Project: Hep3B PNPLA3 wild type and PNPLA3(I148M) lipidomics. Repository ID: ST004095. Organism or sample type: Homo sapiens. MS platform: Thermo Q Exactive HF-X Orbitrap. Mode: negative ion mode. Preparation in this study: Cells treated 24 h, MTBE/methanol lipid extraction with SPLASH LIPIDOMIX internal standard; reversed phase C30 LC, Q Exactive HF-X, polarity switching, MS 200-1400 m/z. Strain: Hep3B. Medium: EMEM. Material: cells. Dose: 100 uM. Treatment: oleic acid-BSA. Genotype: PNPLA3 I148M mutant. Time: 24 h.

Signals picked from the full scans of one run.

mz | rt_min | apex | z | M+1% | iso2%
858.5459 | 14.49 | 3.3e5 | - | - | -
744.9251 | 14.49 | 2.3e5 | - | - | -
1555.2148 | 14.49 | 1.3e5 | - | - | -
796.5678 | 14.49 | 1.2e5 | - | - | -
746.5212 | 14.49 | 1.1e5 | - | - | -
745.1739 | 14.49 | 9.5e4 | - | - | -
828.5164 | 14.51 | 2.2e5 | - | - | -
942.5009 | 14.51 | 1.7e5 | - | - | -
1512.0982 | 14.51 | 1.7e5 | 1 | 88 | -
920.6439 | 14.51 | 1.1e5 | - | - | -
832.1802 | 14.51 | 1.1e5 | - | - | -
1507.1506 | 14.51 | 1.0e5 | - | - | -
1566.1448 | 14.51 | 9.4e4 | 1 | 105 | -
948.5172 | 14.51 | 8.8e4 | - | - | -
802.5155 | 14.51 | 7.1e4 | - | - | -
917.6143 | 14.52 | 4.0e5 | 1 | 52 | -
612.5591 | 14.52 | 1.7e5 | - | - | -
214.1346 | 14.52 | 1.5e5 | - | - | -
694.6006 | 14.54 | 1.9e5 | 1 | 70 | -
803.5843 | 14.54 | 1.6e5 | - | - | -
1029.8734 | 14.54 | 1.2e5 | - | - | -
1335.8531 | 14.54 | 1.2e5 | - | - | -
801.6291 | 14.54 | 1.1e5 | - | - | -
888.5744 | 14.55 | 3.5e5 | 1 | 50 | -
726.6457 | 14.55 | 2.9e5 | - | - | -
776.5587 | 14.55 | 2.9e5 | 1 | 66 | -
762.5926 | 14.55 | 1.9e5 | - | - | -
946.5881 | 14.55 | 1.0e5 | - | - | -
1149.7721 | 14.55 | 8.7e4 | - | - | -
829.5974 | 14.57 | 1.5e5 | - | - | -
1449.8450 | 14.57 | 1.4e5 | 1 | 71 | -
870.6215 | 14.57 | 5.2e4 | - | - | -
294.1794 | 14.58 | 7.0e4 | - | - | -
1148.7675 | 14.60 | 1.5e5 | - | - | -
1262.7595 | 14.60 | 1.4e5 | - | - | -
991.6349 | 14.60 | 5.7e4 | - | - | -
995.6012 | 14.61 | 8.7e4 | 1 | 45 | -
917.5737 | 14.61 | 6.4e4 | - | - | -
825.6480 | 14.61 | 5.9e4 | - | - | -
1037.5749 | 14.61 | 5.9e4 | - | - | -
1056.5694 | 14.61 | 5.5e4 | - | - | -
903.6039 | 14.61 | 5.2e4 | - | - | -
688.5890 | 14.63 | 2.1e5 | 1 | 43 | -
756.5793 | 14.63 | 1.0e5 | 1 | 63 | -
1030.5535 | 14.63 | 9.9e4 | 1 | 54 | -
875.5818 | 14.63 | 8.2e4 | - | - | -
854.5920 | 14.63 | 4.3e4 | - | - | -
1336.8553 | 14.64 | 1.1e5 | - | - | -
786.5292 | 14.64 | 5.7e4 | - | - | -
824.5807 | 14.64 | 5.6e4 | - | - | -
1014.5773 | 14.64 | 5.4e4 | - | - | -
840.5717 | 14.64 | 4.3e4 | - | - | -
952.6199 | 14.64 | 4.2e4 | - | - | -
215.0922 | 14.66 | 4.0e4 | - | - | -
1036.5701 | 14.67 | 1.3e5 | - | - | -
1452.8955 | 14.67 | 9.3e4 | 1 | 68 | -
819.5944 | 14.67 | 7.6e4 | - | - | -
770.6312 | 14.67 | 6.5e4 | 1 | 56 | -
764.5590 | 14.68 | 1.5e5 | 1 | 55 | -
965.6201 | 14.68 | 8.3e4 | 1 | 58 | -
647.4661 | 14.68 | 7.5e4 | - | - | -
1104.5566 | 14.68 | 5.0e4 | - | - | -
897.6321 | 14.70 | 3.1e5 | 1 | 54 | 21
708.6145 | 14.70 | 8.9e4 | 1 | 48 | -
853.6606 | 14.70 | 7.6e4 | - | - | -
776.6022 | 14.70 | 7.5e4 | - | - | -
780.6374 | 14.70 | 6.3e4 | 1 | 51 | -
862.5587 | 14.71 | 2.4e5 | 1 | 50 | -
769.6225 | 14.71 | 1.9e5 | - | - | -
930.5469 | 14.71 | 7.7e4 | 1 | 61 | -
893.6107 | 14.71 | 6.9e4 | - | - | -
883.6267 | 14.71 | 6.8e4 | - | - | -
750.5867 | 14.71 | 4.6e4 | - | - | -
1164.7627 | 14.73 | 2.2e5 | 1 | 64 | 31
894.6285 | 14.73 | 1.4e5 | 1 | 38 | -
736.5734 | 14.73 | 1.1e5 | - | - | -
737.5779 | 14.73 | 1.1e5 | - | - | -
718.5625 | 14.73 | 8.2e4 | - | - | -
668.5842 | 14.73 | 6.4e4 | - | - | -
924.5290 | 14.73 | 4.8e4 | - | - | -
1105.5612 | 14.73 | 4.0e4 | - | - | -
650.5729 | 14.74 | 8.7e4 | 1 | 65 | -
1423.8293 | 14.76 | 1.2e5 | 1 | 69 | 41
864.5735 | 14.76 | 1.2e5 | 1 | 61 | -
892.6074 | 14.76 | 1.0e5 | - | - | -
1397.8523 | 14.76 | 6.6e4 | 1 | 93 | -
629.4432 | 14.76 | 6.0e4 | - | - | -
777.5487 | 14.77 | 7.4e4 | - | - | -
767.5437 | 14.77 | 6.1e4 | - | - | -
1321.3274 | 14.77 | 5.5e4 | 1 | 98 | 107
1391.3147 | 14.77 | 5.4e4 | - | - | -
1249.8162 | 14.79 | 1.6e5 | 1 | 70 | 36
1135.7203 | 14.79 | 5.2e4 | - | - | -
898.5830 | 14.79 | 4.8e4 | - | - | -
732.5546 | 14.80 | 1.6e5 | 1 | 48 | -
882.6240 | 14.80 | 1.3e5 | - | - | -
1100.7083 | 14.80 | 4.8e4 | 1 | 84 | -
884.6390 | 14.82 | 3.6e5 | 1 | 51 | -
624.5575 | 14.82 | 2.5e5 | 1 | 56 | -
692.5452 | 14.82 | 2.2e5 | 1 | 48 | 11
829.6066 | 14.82 | 1.6e5 | - | - | -
1310.8402 | 14.82 | 5.6e4 | - | - | -
674.4850 | 14.82 | 5.0e4 | - | - | -
612.5580 | 14.83 | 1.1e5 | 1 | 43 | -
680.5453 | 14.83 | 8.1e4 | 1 | 53 | -
1305.8416 | 14.83 | 6.6e4 | 1 | 52 | -
876.6248 | 14.85 | 2.2e5 | 1 | 46 | 27
986.7145 | 14.87 | 7.5e4 | 1 | 54 | -
300.0965 | 14.88 | 9.8e4 | - | - | -
1309.8357 | 14.88 | 8.2e4 | - | - | -
803.5895 | 14.90 | 1.8e5 | - | - | -
271.0160 | 14.90 | 1.6e5 | - | - | -
886.6456 | 14.90 | 6.2e4 | - | - | -
1002.7101 | 14.91 | 1.1e5 | 1 | 60 | -
811.5824 | 14.91 | 9.8e4 | - | - | -
750.5865 | 14.91 | 5.8e4 | 1 | 39 | -
1219.8052 | 14.92 | 1.9e5 | 1 | 63 | 27
1173.7997 | 14.92 | 8.0e4 | 1 | 87 | 30
828.5863 | 14.92 | 7.0e4 | - | - | -
1262.7379 | 14.92 | 6.5e4 | 1 | 85 | 53
742.6329 | 14.92 | 5.0e4 | - | - | -
855.6230 | 14.92 | 4.4e4 | - | - | -
202.9392 | 14.92 | 4.3e4 | - | - | -
871.5756 | 14.92 | 4.2e4 | - | - | -
676.5889 | 14.94 | 2.9e5 | 1 | 48 | 10
1314.7521 | 14.94 | 2.6e5 | 1 | 60 | 33
1095.8539 | 14.94 | 2.5e5 | 1 | 83 | 28
777.6351 | 14.94 | 1.8e5 | 1 | 49 | 14
1168.7513 | 14.94 | 1.8e5 | 1 | 78 | 55
769.5714 | 14.94 | 1.3e5 | - | - | -
649.5140 | 14.94 | 1.3e5 | 1 | 45 | -
1308.7366 | 14.94 | 8.3e4 | 1 | 64 | -
221.8785 | 14.94 | 5.7e4 | - | - | -
595.3256 | 14.94 | 4.8e4 | - | - | -
1076.8881 | 14.94 | 4.3e4 | - | - | -
1132.7708 | 14.96 | 3.9e5 | 1 | 75 | 26
744.5818 | 14.96 | 1.7e5 | - | - | -
222.8779 | 14.96 | 1.3e5 | - | - | -
875.6862 | 14.96 | 1.2e5 | 1 | 61 | -
859.5875 | 14.96 | 1.0e5 | 1 | 69 | 29
216.8793 | 14.96 | 9.3e4 | - | - | -
657.4750 | 14.96 | 8.6e4 | - | - | -
839.6186 | 14.96 | 6.1e4 | - | - | -
1330.7204 | 14.96 | 5.2e4 | 1 | 97 | -
1236.7361 | 14.96 | 4.6e4 | 1 | 61 | -
407.1688 | 14.97 | 1.1e5 | - | - | -
220.8771 | 14.97 | 9.3e4 | - | - | -
1382.7423 | 14.97 | 7.8e4 | 1 | 85 | -
219.8783 | 14.97 | 7.7e4 | - | - | -
224.8800 | 14.97 | 6.4e4 | - | - | -
685.5060 | 14.97 | 5.6e4 | 1 | 46 | -
214.4013 | 14.97 | 5.2e4 | - | - | -
218.8776 | 14.97 | 5.2e4 | - | - | -
1038.6777 | 15.00 | 8.5e4 | 1 | 74 | -
821.6135 | 15.00 | 5.3e4 | - | - | -
719.5873 | 15.00 | 4.5e4 | - | - | -
314.1123 | 15.00 | 4.2e4 | - | - | -
866.5887 | 15.02 | 1.0e5 | 1 | 41 | -
778.5618 | 15.02 | 9.6e4 | 1 | 50 | -
774.5874 | 15.02 | 9.6e4 | 1 | 63 | -
1006.7040 | 15.02 | 6.9e4 | 1 | 53 | -
782.5717 | 15.02 | 5.0e4 | 1 | 61 | -
706.5998 | 15.02 | 5.0e4 | - | - | -
699.4965 | 15.02 | 4.8e4 | - | - | -
840.6580 | 15.03 | 3.1e5 | 1 | 56 | 14
805.6440 | 15.03 | 2.3e5 | 1 | 45 | -
1482.9046 | 15.05 | 3.8e5 | 1 | 80 | 41
872.6837 | 15.05 | 2.9e5 | 1 | 56 | 19
838.5586 | 15.05 | 2.0e5 | 1 | 56 | 19
866.6303 | 15.05 | 8.6e4 | 1 | 61 | -
940.6722 | 15.05 | 4.3e4 | 1 | 59 | -
288.1398 | 15.05 | 4.0e4 | - | - | -
248.9724 | 15.06 | 1.1e5 | - | - | -
906.5459 | 15.06 | 7.5e4 | 1 | 56 | -
974.5337 | 15.06 | 4.0e4 | - | - | -
1381.8575 | 15.08 | 3.7e5 | 1 | 71 | 40
911.6485 | 15.08 | 2.4e5 | 1 | 53 | -
783.6367 | 15.08 | 1.1e5 | 1 | 49 | -
1161.7348 | 15.08 | 1.1e5 | 1 | 67 | 29
1449.8452 | 15.08 | 7.9e4 | 1 | 68 | 47
1047.6235 | 15.08 | 4.5e4 | 1 | 58 | -
718.5614 | 15.09 | 7.7e4 | - | - | -
870.5641 | 15.11 | 9.5e4 | 1 | 57 | 71
751.5155 | 15.11 | 5.9e4 | 1 | 46 | -
979.6354 | 15.12 | 8.2e4 | 1 | 50 | -
249.0299 | 15.12 | 4.3e4 | - | - | -
794.6113 | 15.14 | 1.8e5 | 1 | 49 | -
680.6201 | 15.14 | 1.2e5 | 1 | 63 | -
1347.8151 | 15.14 | 6.3e4 | 1 | 78 | -
726.6248 | 15.15 | 3.6e5 | 1 | 44 | 14
650.5733 | 15.15 | 2.5e5 | 1 | 47 | -
1194.7743 | 15.15 | 2.4e5 | 1 | 68 | 40
539.5050 | 15.15 | 9.4e4 | - | - | -
271.2281 | 15.15 | 7.4e4 | - | - | -
485.4199 | 15.15 | 7.1e4 | - | - | -
556.5012 | 15.15 | 6.7e4 | - | - | -
852.5744 | 15.15 | 4.7e4 | - | - | -
257.1760 | 15.15 | 4.4e4 | - | - | -
457.3886 | 15.15 | 4.3e4 | - | - | -
913.6553 | 15.15 | 4.2e4 | - | - | -
